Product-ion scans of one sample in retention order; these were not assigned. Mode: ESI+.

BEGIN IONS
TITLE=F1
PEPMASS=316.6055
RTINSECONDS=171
181.0530 100
167.0677 82
149.0617 73
249.1158 61
305.0943 58
314.0968 57
81.0797 45
159.0930 40
168.0780 40
182.0076 39
171.0794 37
275.0634 35
221.9379 34
265.1223 34
END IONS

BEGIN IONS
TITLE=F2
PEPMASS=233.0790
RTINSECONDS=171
233.0775 100
113.0587 13
184.1249 13
207.0321 11
217.0805 9
189.0845 9
213.9168 8
215.0175 8
175.8853 4
END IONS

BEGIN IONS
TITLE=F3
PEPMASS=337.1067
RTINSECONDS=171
337.1036 100
249.1132 27
314.1049 27
335.2739 19
306.0974 16
200.0582 16
269.0890 14
248.0563 14
335.1570 14
219.1022 14
305.0938 13
281.1396 13
167.0700 13
193.0529 12
END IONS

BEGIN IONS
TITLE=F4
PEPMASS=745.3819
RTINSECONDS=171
745.3843 100
585.0937 5
209.0902 4
617.4296 4
283.1201 4
677.5827 4
564.1987 4
375.1010 4
211.0537 4
559.0968 4
675.1010 4
685.5771 4
371.1194 4
465.0282 4
END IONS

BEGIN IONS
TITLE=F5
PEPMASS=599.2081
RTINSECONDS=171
599.2082 100
205.0471 71
349.6531 19
272.1136 18
273.0287 15
537.1500 15
219.0640 14
463.0525 14
211.1018 13
572.6954 13
585.3090 12
264.0653 12
411.4362 12
303.0896 11
END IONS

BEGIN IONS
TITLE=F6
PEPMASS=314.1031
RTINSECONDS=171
305.0973 100
314.0999 85
249.1053 56
149.0604 50
283.0477 37
312.2634 33
181.0586 33
230.0645 33
171.0485 29
225.0254 29
300.1381 29
312.3462 28
167.0737 27
100.0379 25
END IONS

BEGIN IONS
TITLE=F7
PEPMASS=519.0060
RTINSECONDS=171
498.4920 100
507.4945 95
337.1147 45
317.6564 41
499.0045 41
247.9326 40
395.9726 40
516.1502 40
454.4135 38
97.0326 38
516.6514 37
455.6568 36
432.1119 36
218.0207 35
END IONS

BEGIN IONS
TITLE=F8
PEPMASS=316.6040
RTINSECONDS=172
301.1555 100
305.0959 80
159.0909 53
249.1115 46
189.0081 30
269.0848 26
307.0182 26
151.0419 24
181.0434 22
160.1032 22
296.9141 22
248.0723 21
110.9748 21
174.9995 21
END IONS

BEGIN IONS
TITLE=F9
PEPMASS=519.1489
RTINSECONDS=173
519.1482 100
507.4961 34
498.4899 21
480.4806 12
299.9380 10
498.9998 9
424.1792 8
249.1079 8
510.5146 7
105.0688 7
147.0741 7
301.3154 7
489.1827 7
340.9436 7
END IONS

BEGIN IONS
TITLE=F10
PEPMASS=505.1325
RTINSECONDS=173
505.1270 100
443.1637 18
319.0659 5
503.1352 5
216.0886 5
181.0538 5
502.1237 5
498.4973 5
395.9661 5
498.1562 4
449.1885 4
335.1014 4
394.8743 4
177.1638 3
END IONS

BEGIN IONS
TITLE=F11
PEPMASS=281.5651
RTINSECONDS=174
181.0488 100
204.0466 58
157.0283 55
187.0344 47
227.0774 45
218.0967 45
123.0390 45
213.0911 45
182.0399 43
180.0722 43
201.0481 43
143.0834 41
249.1169 39
227.0603 39
END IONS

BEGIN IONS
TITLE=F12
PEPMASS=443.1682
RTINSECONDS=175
443.1661 100
143.0934 7
245.0948 7
307.0952 7
355.2014 6
241.0724 6
403.2316 6
305.3440 5
366.8798 5
233.0957 5
268.1125 5
259.1039 5
127.0355 4
267.0990 4
END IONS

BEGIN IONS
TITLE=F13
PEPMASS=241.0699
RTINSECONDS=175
241.0660 100
157.0402 16
181.0614 16
181.0425 12
223.1257 12
194.1342 12
222.8974 11
223.1516 10
107.0849 10
END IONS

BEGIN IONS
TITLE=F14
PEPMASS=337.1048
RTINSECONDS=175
337.1050 100
181.0508 11
202.9947 11
279.8863 10
107.0856 10
171.1116 9
296.0836 8
252.0471 8
289.0231 7
297.9137 7
331.0054 7
117.0706 7
217.1333 7
309.0241 7
END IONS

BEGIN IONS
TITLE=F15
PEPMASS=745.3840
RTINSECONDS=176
745.3839 100
384.1201 19
177.0630 17
482.9867 15
301.0922 15
602.2824 15
647.1327 15
217.0892 14
673.1912 13
181.0455 13
495.1494 12
127.0356 12
573.6431 12
325.1116 11
END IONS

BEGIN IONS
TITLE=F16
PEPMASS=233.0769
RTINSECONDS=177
233.0779 100
166.0820 18
194.0600 17
193.0377 16
109.0328 15
95.0581 12
189.0899 12
227.9650 10
213.9151 10
184.9130 8
END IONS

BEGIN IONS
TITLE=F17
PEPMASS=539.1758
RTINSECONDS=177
537.1752 100
507.4885 54
219.0997 43
311.8305 42
143.0009 42
498.9980 40
227.9281 40
498.5045 36
320.9639 32
443.1543 32
471.0063 31
181.0525 31
345.1270 27
521.0362 27
END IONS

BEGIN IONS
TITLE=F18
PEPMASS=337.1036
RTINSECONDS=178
337.1033 100
294.0942 17
177.0550 14
318.9203 12
154.0924 11
225.0822 11
120.0887 10
319.0875 10
194.1155 10
311.2528 10
239.2421 9
243.0888 9
335.1795 9
234.2006 9
END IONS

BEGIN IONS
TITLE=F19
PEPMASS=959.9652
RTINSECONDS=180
959.9622 100
406.0665 42
955.4688 34
926.5741 27
531.3059 22
957.9657 20
623.5944 19
891.3557 18
524.4176 18
812.9225 18
733.7486 17
416.9250 17
445.4989 17
446.1110 17
END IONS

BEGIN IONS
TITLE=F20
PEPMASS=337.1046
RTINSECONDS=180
337.1023 100
112.9925 14
240.0929 13
315.0943 13
163.0792 12
335.2432 12
289.1682 11
315.1651 11
314.0748 11
335.1193 10
305.0917 10
283.1927 9
251.0814 8
195.0600 8
END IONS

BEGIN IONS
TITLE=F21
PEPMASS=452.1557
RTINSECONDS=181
185.0790 100
450.2256 93
452.1566 82
268.0826 49
276.9848 25
321.8896 25
250.0739 22
435.9103 22
270.9892 20
395.1962 20
432.8690 20
416.0447 19
127.0399 19
423.3327 19
END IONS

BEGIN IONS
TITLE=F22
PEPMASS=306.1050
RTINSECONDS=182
241.0891 100
267.0817 84
259.0739 83
222.9956 81
141.0920 77
165.0576 73
286.1681 70
155.1064 68
249.2526 65
304.2122 63
287.9252 61
239.0751 57
228.0308 56
258.0084 55
END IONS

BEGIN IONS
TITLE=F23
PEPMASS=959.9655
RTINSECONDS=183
959.9722 100
545.6734 14
385.0223 14
825.1204 14
177.0202 13
691.9708 12
784.0973 12
649.0620 11
763.2584 11
896.9131 11
801.3116 11
351.1087 11
770.0027 11
743.3895 11
END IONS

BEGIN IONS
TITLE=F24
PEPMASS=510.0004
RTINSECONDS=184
498.4960 100
507.5015 53
508.0002 43
278.0906 35
432.9302 31
176.0063 30
181.0537 29
498.9962 28
327.1212 27
387.2373 26
167.0692 26
405.2507 26
441.4091 26
320.9631 25
END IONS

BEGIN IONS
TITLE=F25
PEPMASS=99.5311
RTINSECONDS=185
97.0059 100
81.0680 98
81.5169 15
END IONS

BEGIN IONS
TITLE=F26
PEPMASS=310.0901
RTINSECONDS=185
310.0893 100
291.0996 96
263.1032 54
211.0754 25
246.1018 17
167.0679 13
224.0082 12
217.0993 12
235.1004 12
237.0235 11
275.0597 11
292.1080 10
296.0258 9
264.1101 9
END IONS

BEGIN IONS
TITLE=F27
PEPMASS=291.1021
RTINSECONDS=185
291.1008 100
263.1040 25
245.1032 24
177.0051 22
235.1132 17
278.9157 17
219.0708 15
161.0932 14
182.9268 14
98.9748 13
116.9823 13
160.0010 12
198.0687 12
274.1576 12
END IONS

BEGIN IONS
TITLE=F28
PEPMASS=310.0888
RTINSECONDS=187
263.0774 100
299.9077 88
84.0804 87
122.0687 87
238.8648 82
173.0704 80
145.0502 79
182.0574 76
244.0723 76
212.9830 69
202.0033 63
308.1526 60
291.0745 52
269.1195 47
END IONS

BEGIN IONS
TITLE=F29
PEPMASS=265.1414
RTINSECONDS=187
265.1415 100
159.0775 15
207.0989 15
101.0605 13
239.0547 12
235.9090 11
150.1007 11
153.0260 10
228.0705 10
249.0526 10
249.2011 9
228.0052 9
193.0354 9
245.0641 8
END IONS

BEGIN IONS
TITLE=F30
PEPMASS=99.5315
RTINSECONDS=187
88.0225 100
END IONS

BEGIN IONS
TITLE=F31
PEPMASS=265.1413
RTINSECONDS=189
265.1418 100
224.0390 19
229.0695 18
246.9980 16
212.9234 14
247.1664 13
225.0058 10
167.0068 10
END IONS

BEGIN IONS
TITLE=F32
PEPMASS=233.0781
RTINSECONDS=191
233.0803 100
185.9607 22
183.0467 16
163.1048 13
189.0431 13
202.0825 10
173.0930 9
END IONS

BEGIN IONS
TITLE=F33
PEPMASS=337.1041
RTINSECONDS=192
337.1054 100
335.1856 12
300.0806 9
223.9502 9
335.2450 9
320.0909 8
309.9915 7
327.9143 7
271.9433 5
206.8807 5
328.0969 5
319.1646 4
335.2812 3
END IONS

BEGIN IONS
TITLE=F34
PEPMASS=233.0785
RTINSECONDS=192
233.0768 100
213.9246 15
225.0466 14
180.9249 13
192.1463 11
220.0690 11
171.0337 11
101.0632 10
198.0430 10
175.0852 10
145.1168 9
195.0575 9
227.9621 9
167.0710 9
END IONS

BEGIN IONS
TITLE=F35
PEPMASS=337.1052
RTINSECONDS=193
337.1070 100
335.1815 28
255.0386 13
97.1049 11
244.8809 10
118.0718 9
329.2062 8
267.9096 8
238.8938 8
301.1333 8
144.0976 8
195.0949 7
284.8589 7
267.1600 7
END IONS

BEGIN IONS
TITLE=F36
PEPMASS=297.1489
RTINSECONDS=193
279.1431 100
237.0881 43
224.1047 37
164.1058 31
235.1311 29
84.0812 26
287.0681 26
199.0726 25
232.1252 25
211.0750 25
261.1567 25
256.0378 24
260.1152 24
211.1320 22
END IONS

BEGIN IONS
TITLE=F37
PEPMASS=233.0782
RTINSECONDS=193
233.0793 100
195.0676 24
212.0647 19
205.0813 13
175.0623 13
215.0553 13
END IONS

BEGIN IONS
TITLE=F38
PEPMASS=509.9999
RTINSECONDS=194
507.2746 100
507.9901 60
498.5002 45
285.1246 43
199.0542 40
341.1406 39
507.5049 39
165.0916 38
457.2034 37
344.0955 36
362.1950 34
339.9413 31
507.4780 31
187.0721 30
END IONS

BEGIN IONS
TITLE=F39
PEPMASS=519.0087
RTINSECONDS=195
507.4951 100
498.4941 50
516.2618 30
129.1017 21
364.3429 19
384.1103 18
293.1967 18
99.0453 17
321.9336 16
162.9663 16
501.3177 16
509.9911 16
310.8620 15
124.0732 15
END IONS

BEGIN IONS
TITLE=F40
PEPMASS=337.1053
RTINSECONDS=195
337.1033 100
290.1781 23
215.0234 16
308.9235 16
239.1122 13
249.1831 12
267.0581 11
295.1101 11
335.0208 10
335.1416 9
259.0220 9
335.1874 7
END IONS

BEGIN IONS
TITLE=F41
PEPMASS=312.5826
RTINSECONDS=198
279.1388 100
197.0128 39
297.1599 34
295.0464 26
199.0705 25
285.0647 24
149.0628 24
147.0422 20
147.1199 19
254.0381 18
195.0811 17
243.9191 17
160.9866 17
253.1217 17
END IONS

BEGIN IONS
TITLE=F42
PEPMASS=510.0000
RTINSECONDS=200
181.0524 100
343.1016 51
508.0000 51
335.0938 49
498.5039 49
128.0417 44
95.0107 42
507.4885 41
453.9382 40
255.9742 38
267.1576 36
317.1261 35
392.1011 35
488.7933 35
END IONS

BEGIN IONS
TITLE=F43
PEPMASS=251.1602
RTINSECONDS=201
251.1603 100
234.9512 22
216.9381 4
227.9628 4
214.9359 4
141.0870 4
198.9700 4
244.9321 4
233.1687 4
233.0061 3
202.1175 3
241.0989 3
248.9374 3
249.0252 3
END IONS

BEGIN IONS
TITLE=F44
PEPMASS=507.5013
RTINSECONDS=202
507.4947 100
263.1248 42
131.0529 38
265.1086 37
332.8689 33
291.0823 32
160.9922 31
331.9079 30
491.0131 27
502.6658 27
331.0978 27
449.0387 27
385.0866 24
181.0558 24
END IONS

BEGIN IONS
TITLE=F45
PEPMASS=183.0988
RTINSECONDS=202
159.9684 100
183.1021 86
113.9985 50
141.9604 45
172.9680 34
159.9892 29
156.1386 27
148.9715 27
160.9728 26
177.9779 24
142.9562 21
99.9850 20
113.9702 20
179.1090 16
END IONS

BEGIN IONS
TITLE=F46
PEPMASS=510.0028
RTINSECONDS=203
498.4949 100
507.4943 68
480.4939 26
312.0695 24
370.4236 20
387.6839 20
357.0685 19
374.0562 18
504.7530 17
480.0308 17
430.9366 16
435.6953 16
493.2709 16
331.1462 15
END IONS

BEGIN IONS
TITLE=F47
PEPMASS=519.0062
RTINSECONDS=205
507.5095 100
517.4938 60
516.2883 43
333.0604 39
491.2679 32
229.9218 31
367.8615 26
386.0748 24
232.0763 22
516.4995 21
385.0468 21
504.2640 20
243.0641 20
317.8382 20
END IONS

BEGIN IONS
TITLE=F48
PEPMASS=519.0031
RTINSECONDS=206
516.2819 100
507.5005 55
517.2840 34
333.0630 23
211.1722 22
397.8481 21
507.9937 20
516.7764 20
516.7964 19
395.4854 16
150.0663 16
498.4871 16
191.0932 15
480.4848 15
END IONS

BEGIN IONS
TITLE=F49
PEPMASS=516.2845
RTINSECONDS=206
516.2836 100
498.4898 56
507.4986 44
492.1237 30
396.4867 29
265.9128 28
507.5421 27
211.1685 27
328.0289 22
133.0896 22
405.0889 22
462.4589 21
224.0052 21
347.0002 21
END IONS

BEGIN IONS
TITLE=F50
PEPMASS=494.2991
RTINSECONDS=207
132.1026 100
133.0834 60
86.0975 38
395.4800 36
327.0801 35
111.0739 34
201.0743 33
175.0769 31
344.9711 30
349.1696 29
337.1937 28
355.0933 28
214.1374 27
95.0858 27
END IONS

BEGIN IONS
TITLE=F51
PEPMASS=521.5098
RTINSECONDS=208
507.5032 100
516.6819 30
199.0999 24
404.8304 23
494.2076 22
386.9812 22
498.4910 22
360.8663 21
261.1160 20
190.0791 19
510.5069 19
519.2467 19
457.7978 19
516.5073 19
END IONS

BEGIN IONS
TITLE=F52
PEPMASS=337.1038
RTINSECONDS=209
337.1067 100
335.2539 17
335.2221 13
240.9304 11
163.0037 11
212.1091 11
332.9037 10
247.0864 9
235.8626 9
299.1978 8
271.1184 8
319.1422 8
137.0980 7
189.1227 7
END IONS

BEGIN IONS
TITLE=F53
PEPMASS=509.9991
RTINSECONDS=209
507.9997 100
228.9151 53
507.5009 51
189.0651 49
262.0653 48
491.8931 45
490.2837 44
105.0373 42
257.9310 41
370.0970 39
448.1350 39
413.7547 38
294.0836 37
319.9366 37
END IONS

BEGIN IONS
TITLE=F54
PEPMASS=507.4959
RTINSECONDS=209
498.4926 100
507.4976 58
489.5078 56
404.4823 46
437.1463 40
363.8271 39
221.1459 38
135.0500 37
231.0485 37
354.8970 35
471.7869 35
374.9214 34
338.9014 33
488.2737 33
END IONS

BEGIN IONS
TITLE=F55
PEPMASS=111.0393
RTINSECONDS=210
98.5102 100
90.5249 100
97.5275 53
87.5053 46
99.5330 40
101.0766 23
97.0285 17
100.4500 9
108.5175 9
90.5979 8
END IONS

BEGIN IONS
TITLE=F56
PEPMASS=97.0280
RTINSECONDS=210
97.0054 100
END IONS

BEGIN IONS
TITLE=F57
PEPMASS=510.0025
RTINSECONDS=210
507.4994 100
498.5019 90
498.9904 24
424.7867 24
248.0016 23
303.0923 22
361.3301 22
328.8510 19
181.0470 19
431.8093 19
182.0563 19
491.2675 18
321.0876 18
279.9467 17
END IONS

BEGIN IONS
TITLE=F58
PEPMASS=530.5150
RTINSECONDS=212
507.4926 100
497.8896 42
490.7285 35
342.1714 34
455.3137 34
485.2461 32
194.9079 31
510.1609 29
167.0683 28
444.1317 28
253.1059 27
296.8277 27
301.1145 27
451.9856 27
END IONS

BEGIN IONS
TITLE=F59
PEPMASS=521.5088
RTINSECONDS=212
507.4930 100
498.5141 43
451.4857 27
507.9951 23
167.1187 21
476.1272 20
502.9482 19
507.3635 19
399.2466 18
498.6005 18
293.0221 17
395.2213 17
519.1855 17
285.8906 17
END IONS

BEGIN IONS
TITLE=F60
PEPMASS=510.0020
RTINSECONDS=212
507.4908 100
498.4801 30
265.1466 23
404.4839 20
423.3024 20
507.9963 19
182.0515 19
462.2171 19
389.9659 18
181.0460 18
209.0219 17
164.9596 17
299.9317 17
475.0204 16
END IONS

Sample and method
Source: Homo sapiens
Mass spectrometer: maXis
Study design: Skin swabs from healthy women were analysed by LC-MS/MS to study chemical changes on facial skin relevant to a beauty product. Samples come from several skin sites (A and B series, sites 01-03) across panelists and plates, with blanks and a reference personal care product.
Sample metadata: clinical group: healthy; extract: ethanol-water 1:1; material: facial skin swab; method: C18 reverse phase, ESI positive, maXis
Title: Shiseido skin samples
